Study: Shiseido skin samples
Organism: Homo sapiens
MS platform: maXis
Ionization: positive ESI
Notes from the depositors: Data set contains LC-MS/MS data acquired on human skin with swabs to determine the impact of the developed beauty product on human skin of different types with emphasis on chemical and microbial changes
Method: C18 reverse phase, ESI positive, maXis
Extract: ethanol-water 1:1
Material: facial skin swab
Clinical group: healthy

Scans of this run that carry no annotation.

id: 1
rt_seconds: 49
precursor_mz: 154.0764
mz: [154.0748, 96.0338, 134.0573, 106.9924, 125.0562, 114.9946, 134.9910, 136.1053, 135.9501]
relInt: [100, 14, 10, 6, 6, 5, 4, 4, 2]

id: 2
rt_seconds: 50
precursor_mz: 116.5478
mz: [114.5466, 106.5010, 115.0052, 107.5448, 114.0457]
relInt: [100, 91, 69, 58, 57]

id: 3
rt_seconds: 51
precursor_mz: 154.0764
mz: [154.0747, 105.0370, 96.0343, 151.0274, 133.0167, 125.0385, 87.0235, 136.1084, 149.0094, 94.0375, 113.9973, 135.9438, 152.0275, 145.1927]
relInt: [100, 13, 10, 9, 7, 5, 5, 4, 3, 3, 3, 2, 2, 1]

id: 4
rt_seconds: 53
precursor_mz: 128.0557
mz: [105.0430, 78.0237, 108.9848]
relInt: [100, 66, 41]

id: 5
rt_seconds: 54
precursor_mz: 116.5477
mz: [105.0390, 99.0444, 80.9480, 115.0073, 99.0035, 114.0452]
relInt: [100, 38, 34, 27, 23, 12]

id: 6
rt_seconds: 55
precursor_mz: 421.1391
mz: [305.0546, 287.0440, 157.0837, 211.0728, 193.0549, 241.0391, 217.1085, 287.1358, 288.0505, 270.1603, 191.0564, 331.1422, 268.0194, 212.0728, 289.1046, 288.9484, 304.1039, 259.0399, 341.2395, 171.0299, 262.0931, 406.1575]
relInt: [100, 86, 61, 35, 32, 23, 19, 19, 19, 16, 15, 15, 15, 14, 14, 12, 12, 12, 11, 10, 9, 8]

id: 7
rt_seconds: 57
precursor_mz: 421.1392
mz: [305.0572, 241.0355, 211.0672, 421.1365, 287.0422, 193.0515, 307.1466, 259.0454, 229.0761, 405.9366, 306.0457, 227.0345, 191.0645, 324.1251, 229.1233, 286.9905, 321.1192, 288.0441, 269.2916, 241.1063]
relInt: [100, 67, 49, 45, 39, 37, 26, 21, 19, 15, 13, 13, 12, 12, 11, 10, 8, 7, 6, 3]

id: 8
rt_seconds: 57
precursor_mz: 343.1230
mz: [307.1407, 227.0357, 140.1632, 341.1706, 209.0673, 207.0614, 177.1153, 225.0687, 341.2711, 252.0966, 191.0587, 209.0240, 249.0976, 271.1483, 327.2077, 228.0317, 321.0212, 157.0792, 329.8842, 207.2051, 275.1509]
relInt: [100, 78, 38, 38, 37, 30, 30, 27, 23, 21, 18, 18, 17, 14, 14, 14, 11, 9, 7, 4, 3]

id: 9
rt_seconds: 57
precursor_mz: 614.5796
mz: [154.0759, 548.0476, 418.4273, 547.5280, 112.9898, 507.3053, 466.9521, 458.0022, 314.0874, 435.8648, 527.2502, 441.5064, 529.2073, 536.1440, 613.0207, 458.7153]
relInt: [100, 52, 49, 42, 36, 34, 33, 30, 29, 28, 28, 23, 22, 14, 13, 10]

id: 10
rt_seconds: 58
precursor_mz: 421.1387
mz: [241.0353, 305.0576, 287.0439, 421.1376, 193.0581, 211.0688, 388.9705, 209.0853, 317.0802, 330.8365, 195.0274, 383.8822, 191.0585, 363.9338, 287.0800, 323.1188, 398.0357, 229.0750, 207.0279, 259.0642, 399.2440, 306.2892]
relInt: [100, 68, 49, 47, 30, 24, 21, 13, 13, 12, 12, 12, 11, 11, 11, 10, 10, 9, 9, 7, 7, 5]

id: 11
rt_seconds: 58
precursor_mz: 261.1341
mz: [261.1330, 237.0654, 191.0605, 245.0246, 115.0037, 242.1618, 219.0506, 207.0490, 219.0708, 219.9176]
relInt: [100, 17, 16, 6, 5, 4, 4, 4, 4, 4]

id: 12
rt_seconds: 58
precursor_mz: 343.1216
mz: [307.1406, 191.0598, 343.1177, 245.0513, 227.0287, 207.0608, 231.1244, 282.0089, 299.0721, 251.0648, 229.0263, 324.9915, 209.0685, 227.0683, 171.0298, 308.1363, 209.1128, 214.0667, 325.0985, 281.1594, 325.1521, 113.0260]
relInt: [100, 71, 42, 25, 19, 17, 17, 16, 15, 14, 14, 13, 13, 12, 11, 11, 11, 10, 10, 9, 8, 8]
